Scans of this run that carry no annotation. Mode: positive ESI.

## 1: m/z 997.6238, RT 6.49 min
[104.106, 20.9]; [184.072, 20.2]; [185.075, 9.7]; [313.272, 12.0]; [478.293, 4.2]; [479.326, 4.6]; [483.239, 13.5]; [484.263, 5.3]; [494.306, 6.2]; [502.333, 4.2]
[520.286, 6.3]; [520.342, 82.0]; [521.348, 21.7]; [526.307, 4.1]; [530.332, 4.4]; [542.258, 7.4]; [542.321, 66.1]; [543.324, 9.5]; [544.278, 14.5]; [544.340, 100.0]
[545.345, 28.0]; [546.355, 9.4]

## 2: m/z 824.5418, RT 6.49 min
[104.106, 28.2]; [483.245, 40.5]; [484.250, 13.4]; [542.253, 5.0]; [542.319, 100.0]; [543.321, 24.9]; [544.333, 11.0]

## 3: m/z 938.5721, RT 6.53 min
[282.281, 4.3]; [313.271, 67.1]; [314.276, 21.8]; [436.282, 30.6]; [437.290, 9.8]; [454.290, 100.0]; [455.296, 23.7]; [456.305, 4.8]; [476.269, 6.1]; [478.286, 4.2]
[484.266, 4.0]; [496.350, 4.7]

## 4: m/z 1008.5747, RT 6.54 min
[106.049, 29.5]; [155.011, 15.1]; [184.075, 47.2]; [260.050, 21.6]; [265.251, 8.7]; [313.276, 11.8]; [339.289, 92.4]; [340.291, 20.1]; [419.250, 32.5]; [496.342, 29.6]
[497.326, 9.5]; [506.283, 31.2]; [507.285, 10.5]; [508.342, 14.5]; [509.347, 11.4]; [518.318, 13.6]; [520.340, 36.3]; [521.340, 16.1]; [524.299, 100.0]; [525.297, 24.0]
[526.292, 11.6]; [1004.658, 10.7]

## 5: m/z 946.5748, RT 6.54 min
[184.073, 100.0]; [185.077, 5.1]; [290.282, 4.0]; [308.298, 4.0]; [444.276, 4.6]; [462.296, 51.9]; [463.301, 14.0]; [494.326, 7.9]; [495.320, 4.6]; [496.339, 81.8]
[497.345, 14.9]

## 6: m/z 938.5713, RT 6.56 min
[184.075, 5.3]; [216.064, 5.4]; [313.274, 62.1]; [314.276, 15.6]; [393.242, 7.2]; [436.282, 24.9]; [437.290, 5.7]; [454.293, 100.0]; [455.295, 24.4]; [476.272, 5.8]

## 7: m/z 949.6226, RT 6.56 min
[184.073, 85.7]; [185.077, 5.5]; [496.338, 100.0]; [497.342, 24.2]; [498.342, 4.6]

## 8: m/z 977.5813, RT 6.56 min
[184.073, 81.6]; [185.071, 4.1]; [313.272, 42.5]; [314.275, 8.7]; [339.288, 6.4]; [393.242, 4.8]; [436.280, 23.2]; [437.289, 4.9]; [454.292, 100.0]; [455.295, 25.4]
[456.300, 4.9]; [496.338, 70.1]; [497.342, 17.2]; [518.325, 4.1]; [520.339, 13.9]; [521.340, 8.3]; [524.303, 6.5]

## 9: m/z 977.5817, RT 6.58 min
[184.073, 63.3]; [313.271, 38.9]; [314.274, 8.2]; [339.285, 7.3]; [436.282, 22.8]; [437.281, 7.8]; [454.291, 100.0]; [455.295, 21.9]; [456.300, 4.8]; [496.340, 46.2]
[497.338, 10.5]; [520.338, 12.5]; [524.301, 4.7]

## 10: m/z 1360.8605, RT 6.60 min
[454.292, 100.0]; [455.291, 17.3]; [907.577, 13.8]; [908.581, 8.4]

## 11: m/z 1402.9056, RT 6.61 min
[454.294, 9.4]; [496.339, 100.0]; [497.343, 21.5]; [949.616, 21.2]; [950.628, 9.7]

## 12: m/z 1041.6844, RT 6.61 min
[104.105, 4.5]; [184.075, 100.0]; [185.070, 4.5]; [455.333, 4.1]; [496.339, 38.1]; [497.339, 21.8]; [498.336, 6.9]; [518.320, 6.4]; [546.354, 40.6]; [547.353, 15.9]
[548.376, 4.6]; [679.416, 4.2]; [1041.693, 14.6]

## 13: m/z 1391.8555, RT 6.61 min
[454.291, 100.0]; [455.293, 21.5]; [456.296, 5.2]; [476.270, 6.0]; [480.304, 6.2]; [496.337, 13.8]; [497.342, 6.6]; [907.585, 14.0]; [908.580, 6.7]

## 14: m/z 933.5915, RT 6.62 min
[313.274, 24.7]; [314.274, 5.3]; [339.288, 100.0]; [340.290, 24.8]; [436.277, 8.1]; [454.293, 45.6]; [455.294, 7.8]; [476.277, 8.0]; [477.279, 4.6]; [480.307, 23.1]
[481.305, 5.8]

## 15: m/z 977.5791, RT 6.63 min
[104.108, 5.3]; [184.073, 33.6]; [313.271, 6.0]; [454.292, 15.6]; [496.338, 100.0]; [497.340, 28.9]; [518.317, 4.7]

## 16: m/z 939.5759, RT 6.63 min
[216.064, 8.7]; [282.277, 14.0]; [313.273, 91.4]; [314.270, 19.2]; [315.286, 10.7]; [339.287, 11.1]; [340.297, 10.9]; [436.220, 5.8]; [436.280, 21.5]; [437.289, 12.5]
[438.259, 4.9]; [440.314, 5.4]; [454.292, 100.0]; [455.296, 14.1]; [456.300, 12.9]; [476.277, 9.2]; [481.301, 7.4]; [496.333, 11.3]; [496.379, 5.1]; [497.336, 8.4]
[518.325, 17.2]; [520.342, 5.1]

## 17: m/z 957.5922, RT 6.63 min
[164.008, 5.2]; [184.072, 11.8]; [339.289, 100.0]; [340.290, 16.6]; [363.283, 15.8]; [415.223, 6.7]; [454.292, 11.7]; [459.253, 6.2]; [476.269, 19.5]; [480.311, 41.3]
[481.301, 6.0]; [486.310, 7.5]; [496.337, 26.0]; [497.336, 14.0]; [498.337, 5.6]; [502.295, 16.3]; [504.304, 11.7]; [506.312, 7.3]; [507.262, 6.8]; [508.329, 12.9]
[518.318, 24.0]; [519.317, 6.8]

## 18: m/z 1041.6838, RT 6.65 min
[104.107, 18.8]; [184.073, 21.0]; [478.330, 4.2]; [496.340, 100.0]; [497.338, 16.7]; [498.345, 7.2]; [518.325, 11.4]; [528.345, 5.1]; [546.354, 70.9]; [547.355, 22.6]
[1041.684, 26.2]

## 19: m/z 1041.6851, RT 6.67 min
[104.108, 8.4]; [184.073, 9.1]; [496.339, 100.0]; [497.341, 25.1]; [498.346, 4.2]; [546.354, 83.6]; [547.357, 28.3]; [548.360, 6.0]; [1041.685, 50.4]

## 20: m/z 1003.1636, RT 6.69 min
[496.339, 100.0]; [497.341, 25.5]; [498.348, 4.1]; [518.321, 24.6]; [519.320, 5.9]; [522.358, 8.2]; [991.672, 35.6]; [992.679, 15.9]

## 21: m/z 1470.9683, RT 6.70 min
[496.340, 13.3]; [497.345, 5.9]; [991.671, 100.0]; [992.675, 55.3]; [993.677, 18.2]

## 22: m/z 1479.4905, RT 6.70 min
[496.334, 19.8]; [497.343, 4.7]; [991.568, 6.1]; [991.669, 100.0]; [992.672, 42.2]; [993.674, 20.0]

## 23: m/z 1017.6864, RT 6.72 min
[104.106, 19.8]; [184.073, 62.3]; [459.246, 6.4]; [496.338, 100.0]; [497.341, 20.7]; [498.350, 4.2]; [518.323, 42.2]; [519.324, 17.7]; [520.336, 6.0]; [522.355, 69.5]
[523.360, 19.9]; [1013.653, 7.8]; [1014.653, 6.7]; [1017.686, 31.3]

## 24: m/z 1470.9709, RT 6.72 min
[496.338, 19.9]; [497.344, 6.6]; [991.671, 100.0]; [992.675, 56.1]; [993.678, 18.3]

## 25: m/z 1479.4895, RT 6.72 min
[496.342, 100.0]; [497.346, 27.8]; [498.339, 10.5]; [518.323, 5.9]; [522.358, 57.5]; [523.352, 7.0]; [524.351, 4.3]; [546.353, 5.4]; [975.648, 7.2]; [991.666, 34.4]
[992.692, 22.1]; [993.678, 10.5]; [997.625, 18.1]; [998.626, 6.6]; [1001.651, 9.8]; [1002.593, 4.8]; [1002.670, 4.8]; [1013.676, 7.4]; [1017.661, 6.1]; [1017.714, 8.0]
[1018.705, 5.4]; [1019.691, 8.7]

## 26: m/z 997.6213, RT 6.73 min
[104.107, 17.3]; [105.111, 4.1]; [184.073, 34.8]; [185.076, 4.5]; [496.340, 98.5]; [497.342, 100.0]; [498.344, 58.9]; [499.347, 10.3]; [518.321, 60.2]; [519.326, 17.0]
[520.329, 4.2]; [522.351, 28.6]; [523.359, 4.5]; [992.674, 6.2]; [993.678, 26.0]; [994.686, 12.1]

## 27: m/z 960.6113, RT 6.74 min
[339.289, 28.8]; [340.290, 5.6]; [462.296, 15.3]; [463.299, 4.7]; [480.307, 100.0]; [481.311, 27.0]; [482.315, 5.3]

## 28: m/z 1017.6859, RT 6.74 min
[104.106, 11.4]; [184.073, 79.7]; [185.075, 6.3]; [478.328, 4.0]; [496.339, 100.0]; [497.343, 24.5]; [498.344, 4.5]; [518.322, 8.8]; [522.355, 81.1]; [523.359, 26.8]
[524.359, 4.1]; [540.371, 4.8]; [1017.687, 45.1]

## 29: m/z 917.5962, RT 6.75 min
[216.063, 4.4]; [339.289, 44.1]; [340.292, 10.7]; [419.256, 5.4]; [438.298, 52.1]; [439.301, 10.1]; [462.296, 22.3]; [463.299, 4.9]; [480.307, 100.0]; [481.312, 24.5]
[482.314, 5.0]

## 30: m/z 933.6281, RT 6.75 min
[104.107, 7.3]; [184.072, 11.2]; [478.324, 4.8]; [496.338, 100.0]; [497.342, 25.5]

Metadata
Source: Mus musculus
Acquired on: maXis
Study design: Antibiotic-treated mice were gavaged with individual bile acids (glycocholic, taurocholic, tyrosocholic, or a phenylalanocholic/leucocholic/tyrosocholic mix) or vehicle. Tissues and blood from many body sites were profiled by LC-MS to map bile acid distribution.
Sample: material: colon; method: C18 reverse phase, ESI positive, maXis Impact HD; treatment: gavage of Tyrosocholic acid; background: antibiotic treated (ampicillin, vancomycin, neomycin, metronidazole); health: healthy; extract: methanol-water (7:3)
Data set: Antibiotic Mice All Tissue
Keywords: Antibiotics, Bile Acids, Mice tissue
Accession: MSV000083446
